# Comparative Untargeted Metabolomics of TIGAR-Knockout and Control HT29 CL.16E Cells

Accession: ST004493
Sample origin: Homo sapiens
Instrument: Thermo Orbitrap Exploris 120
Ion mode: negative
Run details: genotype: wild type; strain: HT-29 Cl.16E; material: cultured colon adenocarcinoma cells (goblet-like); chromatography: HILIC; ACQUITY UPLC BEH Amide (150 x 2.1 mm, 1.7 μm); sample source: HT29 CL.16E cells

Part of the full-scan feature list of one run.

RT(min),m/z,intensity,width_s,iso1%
1.39,760.4929,9.3e5,1,40
1.39,405.1682,9.1e5,1,-
1.39,283.0507,9.1e5,1,-
1.39,734.5347,9.0e5,1,50
1.39,869.5547,8.9e5,1,51
1.39,331.1068,8.6e5,1,-
1.39,315.1750,8.6e5,1,-
1.39,382.2725,8.5e5,1,-
1.39,203.0866,8.2e5,2,-
1.39,80.0557,7.8e5,1,-
1.39,664.4351,7.7e5,1,-
1.39,82.9464,6.8e5,1,-
1.39,726.5448,6.8e5,1,47
1.39,366.2776,6.5e5,1,-
1.39,666.4508,6.3e5,1,47
1.39,348.1018,5.9e5,2,-
1.39,388.1873,5.8e5,1,-
1.39,505.3452,5.7e5,2,-
1.39,225.0517,5.4e5,5,-
1.39,170.9969,5.0e5,16,-
1.40,475.1608,5.9e6,2,23
1.40,885.5498,5.9e6,2,50
1.40,714.5080,4.8e6,2,46
1.40,883.5344,4.6e6,1,55
1.40,881.5185,4.3e6,1,49
1.40,683.3761,3.2e6,1,29
1.40,511.1376,3.1e6,1,27
1.40,909.5500,3.0e6,2,63
1.40,742.5394,2.8e6,2,49
1.40,857.5184,2.7e6,1,63
1.40,736.4929,1.9e6,2,51
1.40,333.1112,1.5e6,8,16
1.40,688.4927,1.3e6,1,45
1.40,686.4765,1.3e6,1,53
1.40,843.5390,1.2e6,1,56
1.40,716.5251,1.1e6,2,67
1.40,855.5035,9.2e5,2,51
1.40,264.0216,9.1e5,2,-
1.40,667.1903,8.9e5,1,37
1.40,907.5342,8.3e5,1,70
1.40,690.4504,7.6e5,1,38
1.40,229.1558,7.3e5,1,-
1.40,867.5390,7.0e5,1,53
1.40,343.2056,7.0e5,1,-
1.40,712.4925,6.8e5,2,60
1.40,301.1593,5.0e5,1,-
1.40,519.3540,4.9e5,1,-
1.40,835.5344,6.0e6,2,45
1.40,833.5187,3.5e6,2,51
1.40,861.5499,3.2e6,2,52
1.40,863.5655,2.5e6,2,58
1.40,338.2469,6.2e5,1,-
1.40,278.1529,5.2e5,1,-
1.41,807.5032,3.2e6,2,48
1.41,354.2029,1.9e6,2,-
1.41,178.0510,1.3e6,2,-
1.41,805.4880,7.5e5,1,54
1.41,398.2656,7.3e5,2,-
1.41,188.0928,7.3e5,2,-
1.41,390.1796,7.1e5,2,-
1.41,285.1262,4.2e6,4,15
1.42,527.2992,5.7e5,3,25
1.43,208.0649,2.7e6,3,8
1.44,837.0084,4.8e5,6,-
1.44,190.0543,7.1e5,5,22
1.44,176.0387,5.8e5,4,-
1.44,945.0117,4.7e5,6,-
1.45,94.9251,2.9e6,100,-
1.45,840.5317,8.3e5,5,-
1.45,92.9280,3.9e6,5,-
1.46,96.9221,5.4e5,91,-
1.46,198.0343,1.2e6,3,-
1.48,251.0376,4.8e5,3,-
1.51,256.9973,1.4e6,8,-
1.51,91.0553,1.1e6,13,-
1.53,140.9863,9.9e5,16,-
1.53,163.0401,7.1e5,12,-
1.53,135.9451,5.6e6,4,-
1.54,339.0577,4.9e5,7,-
1.54,196.0171,1.6e6,14,-
1.54,200.0499,7.1e5,28,-
1.55,379.0617,1.2e6,4,-
1.55,192.0489,6.0e5,4,-
1.55,509.2885,4.9e5,4,26
1.55,381.0587,8.9e5,3,-
1.56,87.0087,2.5e6,8,-
1.56,198.0141,5.9e5,15,-
1.56,196.0113,5.7e5,5,-
1.58,152.0273,5.2e5,15,-
1.58,135.9451,5.9e6,19,-
1.61,619.3368,2.3e6,2,32
1.61,583.3600,5.3e5,2,39
1.64,513.3200,9.4e5,12,32
1.66,166.0179,6.6e5,10,-
1.68,101.0356,1.2e6,5,-
1.69,226.0276,1.3e6,4,11
1.71,814.5175,5.1e5,10,-
1.72,820.5636,2.2e6,22,-
1.72,198.0344,4.8e5,8,-
1.73,822.5589,7.7e5,10,-
